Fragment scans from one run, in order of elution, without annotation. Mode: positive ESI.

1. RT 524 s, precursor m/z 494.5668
188.089:391
215.105:455
226.951:646
239.083:410
241.282:628
288.919:882
292.931:428
325.110:455
373.717:410
391.226:400
425.894:437
427.250:410
470.710:428
494.565:9999

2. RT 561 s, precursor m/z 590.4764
181.062:837
184.894:890
188.146:890
227.052:977
348.251:1030
456.402:803
548.049:855
552.694:820
557.322:855
587.405:1535
587.459:803
588.409:1553
588.484:803
590.473:9999

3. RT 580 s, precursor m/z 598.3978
226.954:1404
233.184:725
258.072:787
298.736:725
312.316:710
362.101:849
402.785:725
563.357:972
587.382:741
587.918:1373
595.375:771
595.922:741
596.410:895
598.396:9999

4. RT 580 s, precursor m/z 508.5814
173.136:773
227.019:689
256.253:756
270.317:706
284.336:740
372.821:790
397.161:756
405.365:756
412.226:689
418.345:689
437.238:706
439.146:706
486.667:790
508.577:9999

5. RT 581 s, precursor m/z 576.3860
166.089:516
167.101:528
259.128:572
274.707:528
299.029:662
346.174:505
439.146:752
442.868:785
566.396:583
570.313:528
573.330:629
573.912:629
574.414:595
576.384:9999

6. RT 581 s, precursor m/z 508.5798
151.154:784
153.056:624
181.017:653
210.122:726
256.261:798
270.312:566
303.124:682
372.187:711
439.246:668
449.786:653
451.239:769
475.324:958
477.331:784
508.580:9999

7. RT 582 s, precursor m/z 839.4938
158.963:1027
226.951:6362
282.233:883
291.195:973
424.888:991
430.906:1027
577.517:937
583.251:3332
584.259:1063
585.262:1135
702.854:1135
771.496:1243
837.549:1117
839.487:9999

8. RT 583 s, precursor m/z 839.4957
174.934:1109
183.982:1451
226.952:3125
430.915:1996
498.889:1330
566.889:2680
583.254:1996
584.263:1311
585.242:1109
634.870:1271
702.856:1612
822.911:1028
837.562:1512
839.492:9999

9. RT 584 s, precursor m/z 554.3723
302.224:875
350.903:841
439.897:841
535.487:1314
537.229:806
543.372:875
543.869:1875
544.890:858
551.363:2066
551.496:1103
551.825:1226
551.888:946
552.381:875
554.370:9999

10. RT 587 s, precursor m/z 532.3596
117.091:1128
181.194:934
189.109:895
213.034:1012
278.730:837
334.204:875
363.178:934
368.213:856
421.372:1167
465.217:1420
471.107:953
529.409:973
530.528:2878
532.360:9999

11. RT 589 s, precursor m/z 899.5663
160.081:1153
217.126:1153
226.954:1948
229.116:1590
295.156:1252
379.212:1173
380.096:1153
424.888:1074
428.440:1193
495.298:1232
531.320:1093
663.482:1173
895.607:1293
899.565:9999

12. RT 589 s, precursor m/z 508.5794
186.189:595
203.057:607
226.955:570
249.201:497
250.094:570
271.324:607
294.944:558
340.370:522
376.160:522
422.234:522
439.138:497
454.217:583
506.348:546
508.579:9999

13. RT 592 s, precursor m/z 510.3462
158.965:579
232.145:626
248.152:626
256.262:510
272.705:521
348.982:568
433.529:718
492.744:614
507.318:568
507.789:545
508.321:521
508.545:5029
508.580:9999
510.346:7031

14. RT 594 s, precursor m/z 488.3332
166.083:524
188.100:553
210.128:737
269.291:436
324.327:456
355.898:436
437.200:485
452.051:427
477.346:582
485.284:475
485.786:456
485.850:514
486.346:747
488.332:9999

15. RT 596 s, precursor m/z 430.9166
103.956:845
133.961:825
139.981:806
158.963:1171
226.953:9999
262.865:825
310.308:806
311.296:1362
320.291:998
362.934:2418
397.296:1017
428.361:2053
429.264:864
429.322:1824

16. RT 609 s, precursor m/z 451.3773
125.128:346
133.092:421
152.029:346
152.078:430
155.003:363
191.115:523
239.912:337
243.945:320
297.228:379
363.853:405
413.268:2436
414.269:346
427.201:329
451.378:9999

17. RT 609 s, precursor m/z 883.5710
158.968:1540
212.118:1355
226.953:1396
243.144:1150
246.151:1601
316.870:1355
413.263:3552
494.569:9999
495.303:1581
495.568:3654
516.323:1581
591.258:1315
609.264:3737
883.563:6591

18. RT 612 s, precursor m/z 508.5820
121.104:595
186.191:490
226.944:525
256.261:864
256.301:595
260.890:513
270.310:490
301.000:490
372.175:502
435.898:502
446.180:502
471.301:700
472.260:548
508.581:9999

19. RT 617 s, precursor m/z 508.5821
158.972:436
235.127:421
242.289:344
256.258:1102
256.295:673
258.318:359
276.157:406
284.303:390
306.894:666
335.220:383
363.139:359
441.255:359
506.570:581
508.581:9999

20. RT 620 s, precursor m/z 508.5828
158.960:247
160.858:222
169.191:237
256.277:329
256.304:290
306.905:305
317.175:242
414.784:227
425.171:295
439.148:339
494.926:285
499.368:281
505.314:227
508.581:9999

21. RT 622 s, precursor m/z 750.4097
653.314:338
693.336:338
693.358:359
693.371:518
694.354:348
695.346:512
709.382:9999
710.383:3703
710.487:327
711.381:5068
712.383:1468
713.384:491
746.859:322
747.851:819

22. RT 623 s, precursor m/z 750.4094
693.352:798
694.348:385
695.341:292
709.381:9999
709.480:320
709.563:288
710.387:3244
710.494:306
711.380:4611
712.382:1898
713.388:446
746.838:603
747.859:418
750.412:371

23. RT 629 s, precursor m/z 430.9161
158.967:1648
181.097:871
226.949:9999
294.941:833
311.289:1363
327.190:833
356.273:776
362.928:852
415.253:720
428.282:1174
428.296:795
428.372:776
429.294:814
429.325:1307

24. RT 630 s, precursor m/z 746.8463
226.952:716
358.881:254
362.913:400
462.224:262
653.316:698
693.345:1246
694.356:254
709.263:262
709.379:9999
710.383:3808
711.379:1415
712.404:271
744.824:320
746.846:649

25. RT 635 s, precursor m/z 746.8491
226.948:291
693.342:479
694.349:406
709.377:9999
710.382:3654
711.378:1022
746.839:635

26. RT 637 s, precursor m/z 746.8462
226.951:419
505.194:259
693.347:559
694.363:214
709.378:9999
710.383:3755
711.372:1195
744.825:381
746.842:397

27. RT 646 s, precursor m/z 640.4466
253.219:741
283.263:1393
317.199:776
362.926:1605
389.248:741
413.234:776
460.882:776
465.521:759
573.020:1534
620.966:741
638.428:776
638.575:1076
638.681:1252
640.444:9999

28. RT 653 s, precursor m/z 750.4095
693.352:250
709.382:9999
710.383:3833
711.380:4648
712.382:1778
713.389:370
750.410:254

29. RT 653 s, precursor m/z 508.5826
133.087:329
184.895:363
216.921:268
252.871:275
270.309:275
303.259:322
311.700:349
389.185:329
441.298:423
451.793:282
500.283:282
505.509:336
506.573:369
508.580:9999

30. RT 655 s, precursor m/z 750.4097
693.347:326
709.380:9999
710.383:4336
711.381:4184
712.382:2276
713.383:292
750.404:278

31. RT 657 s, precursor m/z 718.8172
158.967:2418
174.944:1036
200.952:1016
226.952:2622
265.964:1097
330.854:935
388.855:935
408.258:935
430.922:1870
469.932:1097
470.769:1036
564.401:1077
716.413:1118
718.816:9999

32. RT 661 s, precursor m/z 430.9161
76.053:646
141.170:632
149.030:552
149.972:794
158.963:1481
160.968:660
167.036:687
226.950:9999
228.959:632
311.300:929
312.293:848
320.864:848
428.374:1333
429.265:606

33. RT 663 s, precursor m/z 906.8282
226.951:9999
294.939:2352
362.926:3576
430.912:2312
537.224:6977
538.236:2154
555.237:3340
556.239:3003
581.217:3852
587.260:2727
613.252:3083
631.250:9862
632.256:3518
903.555:3220

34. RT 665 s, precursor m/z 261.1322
53.968:651
119.955:468
179.993:651
188.064:639
219.098:399
227.022:468
227.070:571
244.109:479
258.279:399
259.028:399
259.080:422
259.115:548
259.284:434
261.131:9999

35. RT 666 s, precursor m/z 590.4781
158.967:595
184.883:583
254.138:595
348.253:875
388.854:1365
430.916:665
456.832:1108
464.516:654
525.286:1155
573.401:688
586.581:630
587.543:759
588.504:735
590.473:9999

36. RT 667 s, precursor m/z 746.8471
226.950:284
320.860:253
418.829:295
430.903:352
456.338:253
523.206:274
693.351:626
695.336:305
709.380:9999
710.382:3352
711.379:1205
742.721:268
744.823:815
746.846:1152

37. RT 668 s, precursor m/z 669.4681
158.964:531
226.951:1761
235.133:296
283.260:633
362.923:909
430.909:889
432.370:291
498.908:664
566.890:449
634.865:557
666.429:414
667.410:802
667.505:306
669.465:9999

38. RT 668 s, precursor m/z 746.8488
141.062:417
241.078:358
294.947:365
349.361:432
355.053:358
404.924:350
693.346:1103
709.379:9999
710.379:5942
711.378:2416
744.508:447
744.619:626
744.832:716
746.848:1849

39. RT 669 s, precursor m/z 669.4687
158.962:468
226.947:1550
283.260:748
336.934:310
362.927:912
430.908:608
537.142:316
566.886:380
635.911:333
648.124:316
667.381:374
667.414:684
667.499:567
669.463:9999

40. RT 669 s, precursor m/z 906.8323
226.950:2944
511.250:1744
537.225:8891
538.224:3091
555.236:5322
556.239:3579
581.213:4687
587.260:2242
588.269:2015
613.240:3872
614.241:3081
631.252:9999
632.249:3715
903.563:1824

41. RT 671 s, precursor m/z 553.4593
199.150:506
214.250:487
232.118:496
298.306:526
407.322:496
441.225:1305
497.277:9999
497.367:574
498.279:2240
538.299:721
550.628:1334
551.351:886
551.833:857
553.460:1422

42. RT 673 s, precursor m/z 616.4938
146.112:853
148.933:853
220.121:950
226.952:1318
362.269:2345
363.276:1085
493.557:1008
569.504:795
582.395:853
582.925:853
613.339:1240
614.335:1492
614.394:911
616.490:9999

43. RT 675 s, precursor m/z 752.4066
309.228:593
319.218:604
362.244:593
673.549:617
685.445:798
693.347:786
695.329:641
709.379:9999
709.532:580
710.380:4148
711.379:3579
712.380:2394
713.391:846
750.504:726

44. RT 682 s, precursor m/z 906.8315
227.010:1927
511.375:1714
537.362:5410
538.366:2783
555.375:6201
556.380:2170
571.377:923
581.362:3982
582.367:1045
587.409:3484
613.396:2998
614.400:887
631.410:9999
632.411:4558

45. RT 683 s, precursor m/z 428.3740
136.995:662
149.137:1216
150.137:662
157.140:662
159.005:1689
163.152:2081
165.134:2702
166.134:649
176.131:662
182.159:662
227.008:9999
246.234:702
309.356:1189
361.249:743

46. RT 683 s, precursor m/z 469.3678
97.102:376
145.089:353
158.964:353
200.946:659
265.959:713
279.078:392
352.802:353
371.959:360
431.020:400
466.267:407
466.318:1489
466.532:384
467.534:1003
469.366:9999

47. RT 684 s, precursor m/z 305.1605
91.051:640
122.847:574
140.058:836
201.127:640
202.002:607
225.109:901
263.150:574
264.893:738
303.110:885
303.135:1311
305.156:9999

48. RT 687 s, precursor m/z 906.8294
226.953:1556
362.929:1300
537.227:9276
538.233:2534
555.237:7319
556.236:2425
581.219:6469
582.219:1698
587.264:3733
588.267:1409
613.243:4536
631.253:9999
632.257:3855
634.883:1583

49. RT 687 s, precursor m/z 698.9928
158.964:1361
209.045:901
226.952:9999
265.955:816
311.293:1599
430.915:6240
498.901:1241
554.480:884
566.888:3435
634.892:1955
669.487:816
682.528:850
696.607:1565
698.993:4812

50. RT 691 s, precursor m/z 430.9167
95.110:575
126.026:646
158.965:1810
168.872:589
226.952:9999
263.118:589
309.282:718
309.347:661
428.374:1494
429.217:790
429.246:646
429.279:675
429.317:2026
429.361:733

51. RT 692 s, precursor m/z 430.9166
158.963:1680
226.951:9999
228.954:980
286.036:677
294.947:688
309.281:607
311.295:2439
312.296:735
314.305:618
364.946:840
428.373:980
429.155:677
429.313:1715
429.376:1354

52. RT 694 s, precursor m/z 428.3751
113.098:815
158.966:1216
165.088:758
188.911:844
226.951:9999
265.260:729
294.941:1159
309.278:629
311.297:2646
343.143:601
357.141:586
385.237:615
398.275:601
428.373:1659

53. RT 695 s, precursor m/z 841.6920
158.968:2715
226.952:9999
227.957:1629
242.932:1742
362.923:3276
430.915:3877
498.905:2622
566.886:7172
585.445:2153
702.868:3540
770.837:1816
839.493:1854
839.673:1742
841.687:5131

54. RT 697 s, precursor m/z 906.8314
226.950:2964
362.922:2988
430.912:2217
537.226:1755
555.236:1930
587.258:2317
613.248:1245
625.260:1644
631.251:9999
632.249:3610
634.874:1208
702.861:1221
770.849:1817
903.565:2241

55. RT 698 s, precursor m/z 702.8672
158.963:2597
226.952:5405
294.934:1505
362.925:3249
430.914:9999
431.914:1172
498.901:1625
566.885:2663
619.499:1025
669.460:1052
698.981:2915
699.486:4526
699.586:972
699.987:1811

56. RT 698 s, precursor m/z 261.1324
143.118:897
162.943:992
213.080:973
235.077:706
259.071:763
259.109:496
259.293:1240
261.131:9999

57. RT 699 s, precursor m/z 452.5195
110.956:499
145.103:499
187.035:499
203.065:509
228.272:520
261.021:509
341.883:593
354.276:499
362.937:520
385.151:489
408.483:437
413.264:634
417.408:478
452.518:9999

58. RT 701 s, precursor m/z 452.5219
113.135:432
177.123:579
214.244:491
218.160:491
226.951:501
235.136:432
239.138:501
244.943:648
259.038:481
317.919:550
320.864:599
322.777:432
413.261:1208
452.518:9999

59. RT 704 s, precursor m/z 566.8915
158.964:5039
226.950:9999
239.125:864
268.145:1121
282.307:882
284.298:992
294.937:1747
362.923:5126
363.924:1489
430.913:4431
521.576:992
525.417:1323
531.105:956
564.607:1305

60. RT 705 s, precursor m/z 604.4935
158.964:1162
204.048:506
226.953:1323
254.283:529
279.158:506
282.316:518
299.917:472
336.923:518
362.271:840
363.276:1036
469.921:506
588.187:529
601.519:621
604.492:9999

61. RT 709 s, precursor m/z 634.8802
158.964:4104
226.953:9999
282.312:1117
311.318:1002
312.302:886
354.207:925
362.926:6127
363.932:1021
430.914:5742
432.919:963
498.898:2505
569.387:1079
631.451:886
632.518:1021

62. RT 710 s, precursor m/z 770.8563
158.964:4655
226.952:9999
227.958:1062
228.960:1610
279.089:1027
295.327:903
362.927:1841
430.913:3823
431.928:1115
498.910:3169
515.420:973
566.893:3098
634.873:2035
770.857:956

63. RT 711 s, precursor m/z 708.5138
439.201:2185
440.206:1672
495.267:9999
496.268:2566
500.391:1589
551.323:6738
552.335:3427
607.390:3144
608.407:1324
619.490:2152
663.454:6308
664.458:4204
706.556:2152
708.508:8857

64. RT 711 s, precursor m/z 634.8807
158.939:901
158.964:5351
173.073:845
226.949:9999
282.821:919
294.933:1765
311.307:1030
362.926:5991
430.913:4006
439.158:919
465.529:827
498.899:1048
520.594:1066
631.378:845

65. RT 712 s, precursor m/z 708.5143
383.135:983
439.201:1578
495.263:7026
496.264:3171
551.324:4636
552.328:1484
607.387:1924
608.389:1163
609.379:614
663.450:9999
664.452:4314
665.455:1167
706.550:671
708.507:8944

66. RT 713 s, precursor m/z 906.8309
158.962:1623
226.950:9999
241.178:3269
249.092:1389
362.923:2136
430.909:2629
538.229:1474
566.253:1603
566.895:1367
634.883:2264
702.853:2842
770.839:1560
885.528:1389
904.559:2329

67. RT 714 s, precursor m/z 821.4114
157.078:1055
158.147:954
158.962:1113
161.108:1300
162.161:809
163.124:1300
164.143:997
226.952:1705
292.963:809
430.910:1171
685.431:9999
686.436:2832
687.434:2920
819.565:1517

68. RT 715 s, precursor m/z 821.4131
157.083:1798
158.965:813
161.105:997
162.107:665
162.126:1031
216.918:916
226.945:997
362.932:710
388.871:607
488.340:997
685.435:9999
686.434:3872
687.441:1489
688.454:836

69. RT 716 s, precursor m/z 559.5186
157.038:668
226.959:1214
238.006:592
276.160:728
285.999:713
347.426:607
371.173:713
407.278:592
425.170:607
425.326:592
495.323:728
515.315:668
557.505:728
559.514:9999

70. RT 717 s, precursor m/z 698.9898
158.963:2082
217.120:981
226.951:9999
311.294:1084
312.293:1102
362.928:1876
430.299:981
430.914:4355
498.904:1445
566.893:5092
634.871:1411
695.714:1136
696.635:2546
698.987:3476

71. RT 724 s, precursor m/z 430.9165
87.016:580
89.942:559
158.963:1044
185.892:538
226.950:9999
227.953:960
294.940:928
309.278:548
310.366:591
311.294:1625
312.300:1002
362.925:728
428.366:981
429.318:1044

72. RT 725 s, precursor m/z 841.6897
158.963:1861
159.967:1396
226.951:9999
291.192:1830
294.936:1203
362.925:2344
430.915:2810
498.895:1573
566.891:1637
634.876:1830
702.873:2103
839.488:1396
839.681:1349
841.688:3564

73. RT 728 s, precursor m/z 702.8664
158.965:2846
226.952:7016
344.018:871
362.925:3032
395.662:988
420.209:954
430.913:9999
498.899:2195
499.909:871
566.888:1926
684.539:871
698.984:1423
699.433:1172
699.593:904

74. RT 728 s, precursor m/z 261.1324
120.121:748
178.984:568
188.989:822
202.869:523
242.145:538
243.118:568
259.093:523
259.117:882
259.157:1001
261.132:9999

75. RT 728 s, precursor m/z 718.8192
148.086:807
208.142:756
226.951:3093
235.129:825
242.932:1598
312.006:773
332.877:756
362.921:1031
430.910:1203
447.895:739
499.927:773
651.458:790
716.799:2544
718.814:9999

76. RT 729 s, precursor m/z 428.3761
51.981:653
139.988:471
158.963:1886
165.095:508
186.063:508
226.951:9999
309.284:653
311.292:1233
312.299:580
425.302:447
425.367:593
426.147:447
426.364:471
426.473:604

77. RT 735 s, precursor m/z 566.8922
158.963:5888
226.951:9999
268.303:1072
294.937:1578
295.939:2066
299.303:994
329.953:1014
362.925:8070
430.913:4074
511.576:916
563.866:1092
564.472:1462
564.520:1150
564.599:1715

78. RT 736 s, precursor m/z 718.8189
158.967:987
158.997:1008
226.948:1584
320.218:1029
388.848:1235
485.302:967
515.898:967
520.528:926
583.918:1131
649.311:1029
714.802:1111
715.411:1091
716.795:2715
718.817:9999

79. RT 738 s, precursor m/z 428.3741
121.105:725
156.986:711
158.965:2065
159.973:903
226.953:9999
227.953:2038
285.213:615
309.275:2230
311.293:1614
312.292:998
333.208:643
397.260:684
425.290:821
428.378:2339

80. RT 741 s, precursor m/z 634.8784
158.963:3259
226.951:9999
254.281:950
282.312:1601
294.938:2048
310.306:912
362.928:5048
417.022:1117
430.912:9179
432.917:969
458.952:950
482.527:1694
498.901:1992
632.429:1509

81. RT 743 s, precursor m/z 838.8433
158.964:2785
226.951:9999
227.957:1001
291.197:1783
294.939:970
309.198:908
362.927:2817
430.919:2175
566.901:1941
585.448:2441
587.468:1017
634.874:2347
702.865:2379
770.852:1142

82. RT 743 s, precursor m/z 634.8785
158.963:2280
226.951:9999
263.239:1023
294.933:2710
362.929:8134
364.938:1311
430.914:6371
431.918:1418
432.926:1849
483.539:1095
498.903:2190
510.561:1274
567.426:1095
569.309:2190

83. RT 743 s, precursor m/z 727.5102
184.899:704
224.943:581
226.954:1693
310.304:544
389.870:581
429.887:568
430.907:544
592.814:717
685.438:9999
686.441:4414
687.441:1878
723.508:840
724.505:927
724.612:1409

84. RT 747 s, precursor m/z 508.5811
216.939:751
226.258:679
226.950:636
229.078:708
231.022:607
257.260:766
259.298:708
284.295:751
439.154:1084
468.954:766
505.513:679
506.522:881
507.068:650
508.580:9999

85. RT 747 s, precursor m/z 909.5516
226.952:9999
227.955:1992
362.926:4919
430.916:2519
498.891:3393
566.890:3271
581.222:2357
607.250:1889
627.273:2927
631.253:3840
702.867:2175
905.577:6054
906.566:1931
909.549:2885

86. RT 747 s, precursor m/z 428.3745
90.978:707
105.070:637
158.963:2856
163.117:679
226.951:9999
227.955:665
294.939:665
309.272:948
311.297:2418
312.291:976
362.919:749
369.390:735
425.273:962
428.372:2248

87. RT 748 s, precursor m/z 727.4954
226.951:884
254.882:567
288.942:533
343.233:623
362.924:805
435.326:555
473.339:555
684.963:555
685.432:9999
686.438:3628
687.442:1258
718.394:623
725.630:782
725.763:691

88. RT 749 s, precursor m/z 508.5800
111.116:704
135.122:606
245.031:606
256.259:1197
256.301:1014
284.294:620
340.370:633
371.168:1719
372.171:620
386.196:676
470.822:648
505.319:620
505.514:620
508.577:9999

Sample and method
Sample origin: Cyanobacteria
Acquired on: maXis
Preparation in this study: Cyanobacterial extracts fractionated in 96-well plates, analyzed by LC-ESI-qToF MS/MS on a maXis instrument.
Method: LC-ESI-qToF MS/MS, maXis
Title: Cyanobacteria
Repository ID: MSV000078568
